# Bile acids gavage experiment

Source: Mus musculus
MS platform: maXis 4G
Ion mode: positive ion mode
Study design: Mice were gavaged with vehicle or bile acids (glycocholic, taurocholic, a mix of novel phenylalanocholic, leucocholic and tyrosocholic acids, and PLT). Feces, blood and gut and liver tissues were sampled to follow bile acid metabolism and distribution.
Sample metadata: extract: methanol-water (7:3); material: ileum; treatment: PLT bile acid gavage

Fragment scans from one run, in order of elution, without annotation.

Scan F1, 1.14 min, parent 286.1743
mass/charge:
83.066,84.086,85.053,86.100,102.062,110.040,110.076,116.076,118.002,120.084,124.076,129.107,130.093,136.014,137.040,143.074,147.115,152.070,153.043,158.098,172.111,175.104,175.120,176.041,176.083,181.143,182.063,186.013,203.043,204.088,215.136,219.026,228.133,233.096,240.139,244.935
Rel. Int.:
10.0,10.3,8.5,18.3,5.7,9.0,28.5,5.6,6.0,6.9,7.4,7.6,7.9,10.0,7.5,6.4,10.1,9.0,100.0,14.9,6.1,5.5,8.4,5.9,5.5,7.2,5.6,5.5,6.4,6.9,22.6,6.4,6.2,8.2,9.1,7.4

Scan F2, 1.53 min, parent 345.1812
mass/charge:
86.101,102.059,115.089,116.074,127.052,129.109,130.094,136.049,142.126,143.121,144.072,145.064,147.113,152.110,154.060,172.075,175.120,176.120,181.063,182.100,187.146,188.111,188.149,189.085,197.135,199.068,201.124,202.130,209.087,215.143,226.120,227.107,230.114,252.101,304.153,311.167
Rel. Int.:
13.1,12.2,6.9,51.8,10.6,15.6,6.5,6.5,19.9,7.1,6.2,7.3,6.7,8.4,6.2,16.4,24.6,6.3,7.9,6.6,100.0,6.1,8.5,6.5,7.0,8.5,43.3,6.6,6.0,10.7,11.4,28.9,8.6,6.1,9.8,9.0

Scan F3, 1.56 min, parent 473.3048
mass/charge:
84.086,110.076,129.106,130.091,138.095,141.104,147.116,155.121,159.079,170.091,183.114,186.122,189.098,189.179,200.138,213.080,213.157,228.102,228.133,241.132,243.055,243.188,246.181,249.018,283.123,287.157,290.151,310.179,315.196,316.201,327.194,344.147,347.008,429.857,448.860,473.307
Rel. Int.:
7.5,5.7,12.5,13.6,6.4,16.1,19.3,6.9,9.9,6.3,12.8,12.7,5.9,7.6,100.0,5.7,7.2,8.0,24.0,6.4,6.6,6.0,27.5,5.5,5.5,6.5,6.6,7.2,6.1,5.7,6.4,5.9,8.6,6.2,7.1,9.5

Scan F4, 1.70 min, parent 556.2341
mass/charge:
110.074,111.074,115.051,136.076,141.094,147.079,150.069,166.087,167.091,178.060,183.089,189.000,195.089,196.085,201.116,206.131,234.086,247.137,271.929,288.082,292.098,299.137,309.164,310.108,327.118,337.152,353.001,384.430,396.169,425.132,426.155,443.154,445.791,538.214,541.126,556.237
Rel. Int.:
100.0,11.9,6.0,9.8,7.5,6.3,6.1,6.1,7.5,6.1,6.6,7.1,39.9,9.0,7.7,7.7,6.3,8.8,7.2,11.2,13.6,5.9,6.1,22.6,9.8,6.0,6.6,7.0,6.7,12.7,6.0,14.3,7.1,8.7,6.2,26.6

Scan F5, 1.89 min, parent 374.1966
mass/charge:
84.086,86.100,102.060,117.068,129.105,130.092,145.063,147.114,159.078,181.062,184.115,185.166,187.071,197.128,198.085,199.073,199.113,209.057,213.159,215.113,215.138,216.097,226.118,227.063,240.130,244.131,245.077,245.112,256.088,258.142,262.137,263.141,271.127,274.104,302.101,354.884
Rel. Int.:
21.4,18.7,34.2,10.4,49.8,25.6,28.4,45.0,21.3,13.2,8.8,54.6,14.1,16.0,7.2,10.2,9.4,8.4,10.0,8.9,7.3,10.3,25.0,14.1,7.3,14.1,15.6,11.6,10.3,7.5,100.0,8.9,7.5,12.7,9.0,10.9

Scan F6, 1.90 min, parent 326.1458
mass/charge:
81.053,84.090,85.050,96.078,102.059,124.056,125.053,133.992,142.064,149.016,149.047,151.097,152.094,153.085,154.064,167.011,167.056,172.109,181.993,183.115,185.130,187.115,190.105,193.088,194.068,194.103,195.111,216.898,220.083,231.055,241.993,242.845,247.978,251.119,284.052,305.046
Rel. Int.:
4.6,3.6,4.4,3.4,5.1,16.5,3.4,4.5,4.6,3.6,18.3,3.8,3.9,3.5,5.7,3.6,11.5,3.8,3.4,3.5,3.4,4.5,3.9,4.0,4.3,100.0,12.3,3.6,4.0,4.6,3.6,3.8,3.5,4.7,3.8,3.6

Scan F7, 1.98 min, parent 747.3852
mass/charge:
102.047,130.112,147.114,185.168,186.169,201.089,213.160,244.027,244.131,245.080,262.143,274.096,300.178,302.099,313.159,326.922,359.269,360.205,373.172,389.133,399.180,448.207,449.201,454.142,458.190,468.249,486.251,499.212,517.224,535.237,536.240,588.827,601.298,610.204,648.309,747.386
Rel. Int.:
2.8,7.3,3.6,6.1,3.7,3.0,11.4,3.8,4.0,5.3,15.6,5.2,2.8,7.0,2.8,4.0,3.4,3.0,11.1,11.0,2.8,22.2,6.5,3.2,3.0,2.8,6.9,3.6,5.4,22.3,8.0,2.8,2.8,2.8,3.1,100.0

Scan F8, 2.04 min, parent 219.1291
mass/charge:
83.065,84.966,86.099,93.053,94.054,94.074,95.064,110.076,111.082,124.985,129.105,138.057,138.074,148.110,152.074,156.079,157.970,158.011,160.104,175.972,178.979,184.078,185.099,194.948,204.946,206.980,207.119,214.981
Rel. Int.:
9.1,3.5,3.8,6.7,4.0,3.7,3.6,100.0,3.3,4.3,3.5,3.1,5.6,3.2,3.8,58.5,3.1,3.2,3.8,3.6,3.5,5.1,3.2,5.1,3.7,4.2,3.5,3.5

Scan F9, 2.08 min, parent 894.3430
mass/charge:
136.008,147.114,163.066,215.156,227.103,318.174,466.249,521.095,535.346,546.276,557.196,591.135,599.142,683.276,699.276,707.195,861.386,878.325,894.345
Rel. Int.:
4.1,3.8,3.5,3.8,3.8,3.9,3.5,3.6,3.7,4.0,3.6,4.0,3.3,3.6,3.8,3.6,3.9,3.8,100.0

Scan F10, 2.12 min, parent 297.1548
mass/charge:
84.048,84.085,86.102,102.060,104.057,110.076,112.091,116.076,119.054,120.080,127.057,127.087,129.107,130.094,131.093,136.078,137.082,138.068,147.114,157.105,173.096,175.118,181.100,183.112,183.147,185.107,195.118,197.128,204.132,209.097,210.118,231.114,234.127,244.100,256.123,261.119
Rel. Int.:
9.7,17.6,12.5,12.9,11.8,26.5,8.7,9.1,17.8,9.0,9.3,11.7,37.0,22.5,10.3,100.0,11.7,9.1,36.0,11.9,10.1,12.8,13.0,10.3,8.9,30.3,9.7,12.8,25.9,7.8,8.1,7.8,16.1,15.4,9.9,21.0

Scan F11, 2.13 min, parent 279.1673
mass/charge:
84.050,84.086,86.100,88.043,103.055,107.051,110.076,116.074,120.085,129.107,130.069,130.087,131.112,136.071,136.121,141.107,147.116,156.083,157.084,166.089,173.131,175.117,177.104,181.103,182.054,187.108,188.113,189.106,190.089,195.117,200.069,222.127,228.111,240.138,251.097,277.149
Rel. Int.:
7.3,9.5,4.7,4.8,9.7,4.9,13.5,4.9,100.0,18.9,5.5,6.7,4.7,6.0,4.8,8.8,17.1,4.7,6.5,4.7,6.0,19.9,14.9,4.8,4.6,41.4,5.8,5.9,5.5,6.3,9.4,7.4,5.0,4.7,5.1,5.0

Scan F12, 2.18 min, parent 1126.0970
mass/charge:
130.068,146.061,188.072,189.076,190.078,205.097,206.102,207.107,227.086,409.186,922.015,923.011
Rel. Int.:
1.0,4.3,84.0,7.8,3.0,100.0,15.2,1.8,1.4,1.7,14.1,2.8

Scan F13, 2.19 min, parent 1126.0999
mass/charge:
144.082,146.064,159.096,188.071,189.076,190.074,203.055,205.097,206.070,206.098,207.100,922.009,923.010
Rel. Int.:
1.5,3.8,1.2,64.2,10.8,1.3,1.0,100.0,1.6,8.7,2.4,12.3,3.3

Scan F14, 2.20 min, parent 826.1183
mass/charge:
115.061,130.109,146.063,188.072,189.075,190.076,204.075,205.096,206.099,227.075,227.106,247.926,249.050,274.045,341.697,374.109,407.107,416.202,430.119,438.121,453.110,520.203,529.631,542.091,558.015,573.069,576.572,621.897,622.027,622.982,623.036,624.035,629.157,651.363,689.197,706.712
Rel. Int.:
1.9,1.2,1.8,55.8,8.9,1.9,1.2,34.3,4.8,5.5,1.4,1.2,1.2,1.3,1.5,1.3,1.3,1.3,1.2,1.3,1.2,1.5,1.3,1.2,1.5,1.3,1.4,2.2,100.0,2.3,9.2,3.1,1.4,1.2,1.3,1.2

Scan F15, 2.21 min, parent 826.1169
mass/charge:
136.070,146.060,188.071,189.075,205.096,206.099,207.108,227.079,249.070,367.201,431.071,447.125,515.191,520.740,521.227,621.921,622.025,623.032,624.038,640.055,644.005,675.594,676.170,770.229,773.664
Rel. Int.:
1.4,2.1,54.4,10.3,31.3,2.8,1.8,6.1,1.4,1.4,1.3,2.3,1.3,1.1,1.1,2.2,100.0,16.5,3.3,1.4,1.4,1.6,1.3,1.3,1.1

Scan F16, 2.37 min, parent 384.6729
mass/charge:
84.086,102.062,120.084,121.084,126.059,129.104,129.142,130.085,140.071,155.092,157.061,171.079,175.070,183.149,186.099,187.108,188.068,189.088,195.132,211.147,213.103,214.127,215.141,228.207,231.112,235.062,252.072,253.080,256.203,258.113,270.108,274.210,276.149,342.232,363.191,367.183
Rel. Int.:
28.4,11.6,20.2,7.3,8.3,13.4,18.0,8.5,7.8,8.3,9.2,8.7,9.5,26.1,7.7,7.3,16.0,9.3,7.5,16.4,9.7,9.8,10.4,10.3,17.8,8.1,100.0,15.8,8.5,8.2,13.6,18.1,9.6,8.3,8.4,7.5

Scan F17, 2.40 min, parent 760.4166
mass/charge:
129.109,152.058,155.085,173.094,201.087,213.123,218.115,224.140,226.117,242.150,244.127,258.111,260.196,261.198,302.134,329.141,355.164,370.245,371.233,373.170,374.173,384.114,388.255,390.197,399.224,483.219,501.232,502.234,588.335,596.310,597.303,614.312,742.405,743.414,757.370,760.415
Rel. Int.:
2.2,2.7,3.7,2.7,5.5,2.8,2.9,2.3,10.9,2.6,5.7,4.5,9.1,2.6,5.2,6.1,3.9,7.2,4.7,10.5,2.4,2.7,8.7,6.0,2.5,3.8,14.9,4.1,4.2,2.9,2.7,8.5,3.6,3.6,2.3,100.0

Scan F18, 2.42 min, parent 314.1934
mass/charge:
84.051,84.088,86.100,110.076,116.071,127.053,129.105,130.089,136.078,144.077,147.116,152.114,155.050,155.081,156.079,158.094,167.087,169.133,171.118,175.120,176.117,180.092,185.165,209.099,226.157,227.153,235.143,240.136,244.165,245.169,246.174,272.171,278.148,285.155,296.159,301.154
Rel. Int.:
8.2,10.5,12.5,20.3,5.4,5.2,18.0,22.1,21.8,3.8,34.5,4.4,7.4,5.6,5.9,3.9,4.5,6.7,4.6,18.9,4.1,7.1,11.1,5.4,14.8,4.8,3.7,3.8,100.0,14.0,4.5,7.8,4.5,3.8,8.2,6.3

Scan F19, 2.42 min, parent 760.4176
mass/charge:
86.105,132.103,147.081,173.091,201.088,218.117,226.120,231.093,244.125,252.073,258.116,260.196,261.143,302.129,329.141,345.170,370.236,371.226,373.173,374.107,374.177,384.111,385.100,388.251,390.199,391.206,430.205,484.189,501.223,517.300,588.328,614.304,615.306,743.424,758.396,760.417
Rel. Int.:
6.3,3.5,3.5,10.0,9.6,4.2,10.0,5.1,6.5,3.5,6.1,8.3,10.4,4.0,16.5,4.9,6.7,8.8,16.1,4.7,4.6,8.9,3.6,8.7,16.4,4.1,5.8,5.2,18.0,5.7,6.3,4.1,3.6,5.9,3.9,100.0

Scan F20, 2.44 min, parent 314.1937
mass/charge:
84.051,84.086,86.102,91.059,102.057,104.057,110.075,116.075,119.054,120.082,129.105,130.090,136.078,137.080,139.089,147.115,156.078,157.101,158.093,167.082,169.134,175.121,177.067,180.092,181.136,182.084,185.096,201.086,209.130,210.089,221.091,226.155,244.135,244.166,245.167,296.165
Rel. Int.:
22.8,46.1,24.9,8.6,11.9,14.3,52.4,14.1,10.5,8.5,62.0,58.8,64.1,9.3,7.8,76.8,8.3,12.4,9.8,7.8,16.6,17.3,8.2,9.7,8.9,9.0,11.5,15.6,10.7,7.8,8.2,21.4,11.4,100.0,14.1,9.6

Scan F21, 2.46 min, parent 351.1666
mass/charge:
84.051,84.087,86.099,101.077,102.057,110.075,116.078,120.084,121.086,127.088,129.105,130.069,130.086,136.081,141.104,147.114,155.085,156.080,167.087,169.069,173.131,175.121,177.104,178.107,180.077,187.070,189.091,195.117,205.096,215.139,216.129,217.121,239.116,258.143,278.156,317.114
Rel. Int.:
15.3,9.0,8.1,8.2,14.2,36.7,10.3,83.1,10.6,8.6,32.6,9.1,12.5,15.7,19.7,13.5,8.4,16.7,9.5,8.6,13.9,11.8,100.0,9.1,8.6,11.7,19.4,10.3,24.9,7.8,8.6,11.5,8.8,11.7,9.3,8.0

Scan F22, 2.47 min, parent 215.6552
mass/charge:
81.965,83.067,84.087,84.967,86.100,93.051,94.068,103.105,110.075,115.092,120.090,129.105,130.090,131.057,131.101,136.077,139.086,141.107,142.072,144.038,145.026,147.112,148.066,148.095,155.095,157.101,169.097,181.111,183.018,186.123,187.107,197.062,199.100,203.039,204.136,205.146
Rel. Int.:
5.7,5.1,100.0,4.3,19.3,6.0,4.7,5.5,8.5,4.1,6.0,38.6,50.1,4.5,4.0,4.4,7.5,4.5,4.3,4.9,4.3,21.3,4.1,5.1,4.3,4.3,4.6,5.2,4.8,5.5,4.5,4.9,4.9,4.3,9.8,4.6

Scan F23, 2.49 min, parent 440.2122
mass/charge:
110.075,129.104,143.119,144.122,156.079,162.105,171.114,190.096,199.107,215.138,217.118,218.120,221.104,227.101,235.117,239.114,249.097,250.082,267.108,268.115,295.104,336.166,346.154,350.144,354.175,355.160,355.666,356.143,357.144,368.157,373.171,378.139,396.150,397.152,424.143,425.148
Rel. Int.:
59.9,6.1,68.6,9.3,13.9,7.5,34.6,9.0,33.1,10.7,100.0,11.0,23.8,36.9,16.7,11.6,10.9,5.8,37.5,5.5,5.5,13.9,11.1,6.0,17.6,34.9,11.6,50.1,7.8,5.6,5.8,13.7,35.5,10.1,33.8,5.3

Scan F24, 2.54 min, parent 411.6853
mass/charge:
84.086,102.058,104.057,110.076,115.053,129.105,130.054,130.089,131.086,136.076,147.115,157.063,167.083,175.072,175.122,185.091,186.124,201.072,203.066,214.119,215.087,215.137,217.081,229.157,233.096,243.077,245.077,246.089,246.178,261.091,300.121,314.102,332.109,357.123,360.219,375.133
Rel. Int.:
18.1,20.1,12.7,17.9,18.9,41.5,12.3,33.0,14.5,18.1,51.1,100.0,24.7,52.2,13.2,13.8,36.0,11.7,42.3,15.8,10.9,22.4,21.5,11.0,13.5,12.5,46.3,43.4,48.4,18.1,13.0,13.1,14.6,26.0,28.2,14.7

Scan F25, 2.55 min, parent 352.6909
mass/charge:
84.049,84.087,86.101,110.074,113.077,115.091,116.075,120.083,126.095,127.090,128.112,129.105,130.090,131.080,136.079,141.065,147.115,155.084,156.115,157.061,157.137,158.092,175.121,181.100,183.149,189.087,199.110,210.113,217.083,226.155,235.113,258.141,260.196,268.161,288.203,303.115
Rel. Int.:
26.3,43.6,61.9,88.8,19.7,16.8,27.1,100.0,35.5,37.4,17.0,68.7,42.6,18.2,49.7,17.7,68.8,39.4,18.2,22.4,33.3,24.9,45.5,23.2,32.4,26.6,38.8,24.1,24.6,31.8,20.2,24.6,17.5,17.7,18.0,20.3

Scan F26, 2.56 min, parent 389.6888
mass/charge:
84.050,102.060,110.074,129.068,129.105,130.090,132.105,141.069,143.121,155.085,156.080,157.098,159.078,167.083,175.111,185.093,187.072,187.108,189.124,195.076,197.130,199.107,201.088,203.104,203.138,212.102,213.088,215.138,227.104,231.100,241.082,243.131,258.113,267.107,356.144,378.144
Rel. Int.:
15.0,20.2,67.5,22.1,30.2,49.3,65.6,24.3,54.3,17.2,15.2,18.2,77.1,23.8,44.0,23.5,100.0,20.2,42.0,25.8,22.3,19.9,17.4,30.5,25.4,16.4,16.8,88.8,28.4,19.9,14.9,15.0,15.5,25.2,20.5,17.4

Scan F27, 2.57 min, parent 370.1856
mass/charge:
84.050,86.102,101.073,102.058,110.077,116.076,120.085,127.089,129.105,130.089,136.079,141.104,143.083,145.099,147.116,156.077,157.063,158.094,161.094,171.077,173.097,173.129,175.119,183.113,185.165,187.146,189.088,190.095,197.128,201.087,201.122,215.140,234.145,244.166,305.163,335.187
Rel. Int.:
23.1,22.4,24.6,27.3,29.0,81.2,69.4,35.3,57.2,26.7,100.0,38.4,37.4,97.7,72.1,21.9,30.0,27.2,50.6,34.3,41.5,58.6,92.0,26.1,31.9,23.6,26.6,21.0,34.5,28.1,34.0,24.6,65.3,27.6,23.6,36.8

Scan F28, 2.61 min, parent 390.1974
mass/charge:
84.050,84.086,86.102,102.059,110.075,129.069,129.105,130.090,132.104,141.068,143.120,147.079,147.115,159.078,171.115,182.130,183.116,185.093,189.124,195.079,199.110,210.124,213.088,216.132,231.097,234.144,235.118,237.134,241.081,243.133,320.172,321.176,347.182,348.166,349.171,371.154
Rel. Int.:
15.7,11.6,22.9,14.7,100.0,23.4,38.5,36.1,21.5,12.6,20.3,11.8,43.1,17.6,12.9,14.5,20.4,12.3,12.9,23.8,12.6,19.5,38.5,15.0,31.6,57.0,11.0,14.6,17.1,14.4,20.4,57.7,12.7,61.8,12.7,14.3

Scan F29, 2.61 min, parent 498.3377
mass/charge:
86.103,110.075,116.076,127.088,129.104,136.079,140.085,147.115,155.083,157.135,158.094,175.121,176.124,185.105,187.107,197.133,199.179,200.185,210.121,212.139,213.125,223.153,227.108,227.176,230.150,238.123,254.162,255.145,256.150,257.148,258.146,272.170,273.177,368.236,385.256,498.337
Rel. Int.:
11.5,17.2,6.1,4.1,10.5,6.3,22.6,4.9,15.8,4.8,21.9,64.5,5.3,6.7,4.4,10.3,30.9,5.5,4.2,9.3,6.5,4.6,4.1,6.5,9.2,4.3,10.2,100.0,6.6,4.7,5.0,86.7,9.8,5.7,6.4,86.3

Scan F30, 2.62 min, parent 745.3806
mass/charge:
120.083,138.054,147.119,162.064,175.120,187.067,204.086,243.141,244.127,244.171,245.109,246.111,253.133,258.101,269.131,271.148,272.166,287.130,298.111,304.160,307.148,314.156,319.159,326.173,329.148,342.168,361.159,400.207,484.235,486.243,488.289,502.207,609.165,742.371,743.339,745.383
Rel. Int.:
4.0,4.9,4.2,4.5,17.0,3.8,7.2,4.0,4.4,4.3,4.4,3.6,3.6,3.6,3.6,4.2,3.5,5.2,3.5,4.6,3.5,3.4,3.7,6.1,12.3,4.3,3.5,5.4,3.8,3.9,3.7,4.5,3.6,4.8,6.5,100.0

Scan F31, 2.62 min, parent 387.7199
mass/charge:
84.087,102.059,110.074,129.105,130.088,132.105,141.068,143.120,147.115,159.079,167.085,171.114,173.094,175.118,182.131,183.113,187.072,197.128,199.109,201.122,203.138,210.123,213.089,215.138,216.140,231.096,234.143,244.162,248.159,272.167,320.170,321.176,345.212,347.178,348.164,373.207
Rel. Int.:
22.4,37.6,100.0,79.7,51.1,25.4,25.9,46.0,49.0,32.9,22.6,30.6,20.1,39.3,23.5,27.7,41.1,21.3,27.7,23.3,26.0,28.7,34.5,30.2,21.4,34.6,53.9,28.4,22.9,33.5,27.9,60.4,34.8,24.2,66.9,20.2

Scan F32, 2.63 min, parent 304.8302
mass/charge:
84.048,84.086,86.101,93.048,95.066,102.060,110.075,111.078,113.076,120.083,124.043,129.105,130.089,136.076,138.070,141.068,147.115,157.100,159.079,164.119,166.063,167.065,173.094,178.134,195.112,209.139,220.108,221.110,223.155,237.135,238.136,240.132,251.150,258.145,276.154,290.161
Rel. Int.:
7.3,28.7,9.3,3.8,4.6,14.0,100.0,6.3,5.5,16.6,6.2,29.7,26.1,7.2,7.8,4.1,19.2,6.6,9.9,14.6,46.1,4.4,5.7,14.3,4.1,20.2,36.0,4.9,26.8,52.3,9.0,5.5,32.8,21.0,7.7,6.0

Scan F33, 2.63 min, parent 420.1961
mass/charge:
101.074,102.058,110.076,127.053,129.105,130.052,130.089,136.077,143.118,145.063,158.094,172.074,173.058,173.132,175.120,185.091,187.108,193.097,201.123,217.080,226.121,227.100,237.124,239.120,244.130,252.105,265.119,269.125,272.173,287.132,288.124,288.200,293.109,304.160,363.141,403.226
Rel. Int.:
20.3,17.2,13.0,39.6,27.8,20.4,15.5,67.0,13.7,25.3,13.7,14.2,20.0,15.8,100.0,17.1,35.2,12.9,18.2,18.5,34.9,12.7,60.6,12.6,14.3,13.6,39.3,30.2,23.8,28.2,13.3,20.2,17.7,18.9,14.3,20.6

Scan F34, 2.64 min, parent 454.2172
mass/charge:
102.058,110.076,117.069,129.104,130.089,136.079,145.064,147.115,164.119,166.063,172.073,173.092,202.086,209.140,213.126,217.083,220.108,223.154,229.156,237.134,238.137,240.131,244.131,251.150,252.156,258.143,261.158,276.155,288.123,316.120,330.169,347.190,348.184,350.214,401.204,407.206
Rel. Int.:
13.9,56.9,11.4,49.8,32.2,11.1,20.0,44.0,13.0,63.5,12.5,8.4,15.5,45.1,9.4,9.6,44.5,29.8,16.9,100.0,13.9,14.4,12.4,29.9,8.8,19.1,11.6,16.7,8.9,14.7,13.8,22.0,21.3,13.1,12.1,20.1

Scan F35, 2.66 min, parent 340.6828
mass/charge:
84.086,86.101,110.075,120.084,121.088,129.105,130.089,131.091,136.079,141.103,144.083,147.115,155.082,157.100,157.135,158.089,162.093,163.096,171.114,175.119,181.098,185.093,195.114,199.110,203.106,207.113,208.115,226.119,227.103,230.152,248.159,249.161,269.125,282.144,287.139,287.168
Rel. Int.:
3.4,7.0,4.2,51.8,5.9,15.6,16.3,3.3,3.1,3.7,19.1,18.2,6.2,3.7,4.8,2.8,22.9,2.9,15.2,19.8,18.4,5.8,4.4,12.7,3.6,100.0,15.6,3.1,7.1,7.8,31.4,4.2,3.8,9.2,3.2,3.6

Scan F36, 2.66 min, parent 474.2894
mass/charge:
84.086,86.102,101.075,129.105,130.088,143.121,147.115,155.083,157.135,158.095,169.099,175.121,185.130,187.109,187.145,197.093,197.130,198.086,207.095,213.089,215.103,215.138,216.107,243.133,259.121,260.196,271.176,282.180,302.124,310.172,327.119,345.129,346.133,361.244,472.322,474.294
Rel. Int.:
9.2,24.0,12.9,34.7,42.3,21.0,79.5,11.2,20.8,12.3,14.3,30.5,18.3,26.9,79.6,41.0,8.8,8.5,9.2,9.7,67.6,13.0,11.6,9.3,10.1,38.6,13.4,24.3,27.9,11.0,42.7,100.0,25.4,11.8,15.9,31.1

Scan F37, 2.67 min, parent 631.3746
mass/charge:
110.076,147.115,155.085,158.097,175.119,183.109,187.109,199.177,201.087,213.091,215.141,217.085,227.175,228.133,231.096,240.095,244.130,245.073,249.096,252.096,255.146,262.140,267.108,270.109,274.108,286.134,287.147,303.116,324.146,328.216,344.174,371.182,388.180,405.202,413.209,631.372
Rel. Int.:
20.3,9.1,11.2,9.5,40.1,8.8,14.6,16.4,7.4,8.2,17.0,10.8,23.3,10.0,16.5,7.7,12.2,11.1,9.6,8.5,10.2,13.1,19.6,7.5,10.4,8.7,12.4,7.8,8.2,7.5,8.0,12.0,17.4,9.7,8.0,100.0

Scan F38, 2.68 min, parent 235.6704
mass/charge:
84.087,86.102,95.066,97.079,98.981,110.075,111.079,112.090,114.101,116.074,120.084,121.091,129.105,130.063,130.090,131.093,137.118,138.073,147.116,148.115,156.114,157.105,157.134,158.095,167.092,175.121,176.121,178.137,179.138,183.153,193.135,199.180,209.133,226.140,226.166,229.011
Rel. Int.:
55.8,68.3,7.4,8.3,5.7,46.6,9.2,14.6,7.7,19.8,22.9,7.4,39.0,6.6,100.0,6.0,5.4,7.1,56.2,6.8,9.1,7.8,5.6,17.6,5.3,67.8,10.2,5.9,10.6,6.0,6.1,15.7,5.4,9.0,6.0,6.2

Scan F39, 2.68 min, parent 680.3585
mass/charge:
110.076,120.086,129.106,136.078,137.083,147.115,155.082,156.078,171.114,175.119,181.101,187.108,199.106,203.066,207.115,213.089,217.125,230.150,235.110,248.160,282.143,283.149,288.084,300.152,318.160,332.161,348.115,349.121,349.201,359.184,366.125,382.149,428.248,446.258,447.259,680.359
Rel. Int.:
8.4,6.8,15.8,92.0,6.8,15.5,5.7,5.6,11.3,17.7,7.4,13.6,18.3,8.5,17.6,6.1,7.3,15.6,9.1,37.9,28.3,8.2,7.0,8.3,7.2,9.7,17.7,9.1,13.5,7.3,15.6,9.0,14.9,100.0,21.2,59.4

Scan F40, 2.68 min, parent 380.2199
mass/charge:
86.102,102.058,110.074,120.085,129.106,130.053,130.089,136.079,143.120,147.115,156.079,167.085,169.136,175.120,177.106,181.100,185.094,186.127,187.071,187.110,187.146,188.146,197.129,201.123,203.104,204.135,213.088,215.141,228.134,231.108,232.140,233.099,258.145,261.095,284.127,318.173
Rel. Int.:
14.8,12.5,24.7,37.1,31.2,13.3,16.0,24.0,17.5,10.7,12.2,18.1,14.1,28.8,13.3,21.4,34.5,14.1,11.2,18.8,100.0,11.6,19.2,23.4,21.3,45.7,27.7,15.1,13.0,12.7,10.8,13.1,13.7,13.4,26.1,20.3
